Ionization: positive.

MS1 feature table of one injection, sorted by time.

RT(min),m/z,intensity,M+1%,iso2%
17.31,102.095,2.4e1,-,-
17.31,510.326,2.0e1,-,-
17.31,495.444,1.6e1,-,-
17.31,186.150,1.4e1,-,-
17.32,550.495,7.6e1,-,-
17.32,954.553,3.4e1,-,-
17.32,496.448,3.3e1,-,-
17.32,686.459,3.0e1,-,-
17.32,488.336,2.6e1,-,-
17.32,566.848,2.3e1,-,-
17.32,355.276,2.0e1,-,-
17.32,507.423,2.0e1,-,-
17.32,478.408,1.7e1,-,-
17.32,782.657,1.5e1,-,-
17.33,647.585,5.0e1,-,-
17.33,573.466,3.5e1,-,-
17.33,575.358,2.6e1,-,-
17.33,511.459,1.9e1,-,-
17.34,664.624,7.7e1,-,-
17.34,678.625,6.8e1,-,-
17.34,540.505,6.3e1,-,-
17.34,589.492,4.5e1,-,-
17.34,910.578,2.5e1,-,-
17.34,537.882,1.9e1,-,-
17.34,650.612,7.9e1,-,-
17.34,624.600,7.4e1,-,-
17.34,575.486,4.8e1,-,-
17.34,682.578,4.5e1,-,-
17.34,510.466,3.8e1,-,-
17.34,668.562,3.3e1,-,-
17.34,734.691,3.2e1,-,-
17.34,304.961,3.1e1,-,-
17.34,760.693,1.8e1,-,-
17.34,711.591,1.5e1,-,-
17.34,702.813,1.5e1,-,-
17.34,735.706,1.5e1,-,-
17.35,550.488,6.4e1,-,-
17.35,635.572,5.9e1,-,-
17.35,960.499,5.6e1,-,-
17.35,637.610,4.4e1,-,-
